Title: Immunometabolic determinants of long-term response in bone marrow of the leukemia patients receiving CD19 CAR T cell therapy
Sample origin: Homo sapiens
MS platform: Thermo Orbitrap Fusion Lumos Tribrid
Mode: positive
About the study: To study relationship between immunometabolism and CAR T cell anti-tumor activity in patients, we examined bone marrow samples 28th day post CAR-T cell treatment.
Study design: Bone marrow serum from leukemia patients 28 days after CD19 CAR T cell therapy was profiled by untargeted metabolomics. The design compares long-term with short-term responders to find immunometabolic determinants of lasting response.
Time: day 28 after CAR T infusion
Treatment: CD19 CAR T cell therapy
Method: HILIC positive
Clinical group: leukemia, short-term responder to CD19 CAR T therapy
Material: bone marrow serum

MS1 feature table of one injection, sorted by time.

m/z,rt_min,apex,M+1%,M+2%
122.0964,13.61,4.2e5,-,-
178.2882,13.61,2.0e5,-,-
124.0869,13.62,6.5e5,-,-
126.1364,13.64,8.6e5,-,-
104.1070,13.67,8.5e5,6,-
122.0964,13.67,4.7e5,-,-
83.0603,13.69,8.4e5,-,-
114.0913,13.69,4.4e5,-,-
124.0869,13.72,6.2e5,-,-
124.0869,13.78,7.3e5,-,-
104.1069,13.78,6.7e5,6,-
81.0447,13.78,4.7e5,-,-
86.0964,13.82,3.3e5,-,-
114.0913,13.83,4.2e5,-,-
126.1364,13.84,8.1e5,-,-
104.1069,13.85,9.9e5,-,-
122.0964,13.88,5.0e5,-,-
126.1364,13.89,8.5e5,-,-
104.1070,13.89,6.2e5,-,-
114.0913,13.90,4.6e5,-,-
74.0964,13.90,1.1e6,-,-
74.0964,13.96,1.2e6,-,-
126.1364,13.98,8.0e5,-,-
122.0964,13.98,4.8e5,-,-
104.1070,14.01,1.1e6,-,-
124.0869,14.01,7.3e5,-,-
74.0964,14.05,1.2e6,-,-
122.0964,14.05,4.9e5,-,-
114.0913,14.05,4.8e5,-,-
124.0869,14.12,7.7e5,-,-
178.2888,14.12,2.2e5,-,-
83.0604,14.12,1.1e6,-,-
104.1070,14.13,1.0e6,6,-
126.1364,14.13,8.0e5,-,-
86.0964,14.13,5.0e5,-,-
186.9953,14.13,2.4e5,-,-
122.0964,14.15,4.9e5,-,-
126.1364,14.19,7.9e5,8,-
124.0869,14.19,7.0e5,-,-
104.1069,14.20,8.0e5,-,-
118.0862,14.20,3.5e5,-,-
83.0603,14.22,1.0e6,-,-
114.0913,14.22,5.4e5,-,-
74.0964,14.25,1.2e6,-,-
178.2889,14.26,1.8e5,-,-
114.0913,14.27,4.9e5,-,-
83.0603,14.29,1.0e6,-,-
81.0447,14.29,4.8e5,-,-
122.0964,14.30,5.6e5,-,-
124.0869,14.31,7.2e5,-,-
83.0603,14.33,1.2e6,-,-
104.1070,14.33,9.0e5,-,-
126.1364,14.37,7.5e5,-,-
80.1310,14.40,5.4e5,-,-
122.0964,14.41,5.4e5,-,-
124.0869,14.42,8.8e5,-,-
104.1070,14.42,8.8e5,-,-
114.0913,14.44,5.7e5,-,-
114.0913,14.48,5.3e5,-,-
126.1364,14.49,7.2e5,-,-
83.0604,14.50,1.0e6,-,-
124.0869,14.50,8.4e5,-,-
122.0964,14.50,5.6e5,-,-
80.1310,14.51,5.1e5,-,-
74.0964,14.54,1.2e6,-,-
126.1364,14.54,7.0e5,-,-
114.0913,14.55,6.6e5,-,-
122.0964,14.55,6.3e5,-,-
80.1310,14.58,5.7e5,-,-
81.0447,14.59,4.5e5,-,-
114.0913,14.61,5.8e5,-,-
104.1070,14.65,1.0e6,5,-
122.0964,14.66,6.6e5,-,-
81.0447,14.66,4.5e5,-,-
186.9952,14.69,1.9e5,-,-
74.0964,14.70,1.2e6,-,-
228.1959,14.74,9.5e5,-,-
114.0913,14.74,7.1e5,-,-
83.0603,14.75,1.2e6,-,-
114.0662,14.75,3.8e5,-,-
253.1046,14.76,5.3e5,-,-
125.0709,14.77,2.6e5,-,-
81.0447,14.78,4.8e5,-,-
270.1027,14.78,4.6e5,-,-
83.0603,14.81,1.3e6,-,-
124.0869,14.81,1.0e6,-,-
490.2797,14.81,3.8e5,-,-
97.0760,14.81,3.7e5,-,-
74.0964,14.82,1.3e6,-,-
104.1070,14.82,6.5e5,-,-
244.1908,14.82,5.0e5,-,-
112.0757,14.82,3.8e5,-,-
350.1578,14.82,2.7e5,-,-
248.1282,14.82,2.6e5,-,-
285.0945,14.83,7.9e5,-,-
114.0913,14.83,6.6e5,-,-
130.1590,14.84,2.7e5,-,-
83.0603,14.88,1.3e6,-,-
380.1678,14.88,3.9e5,-,-
238.1438,14.88,3.0e5,-,-
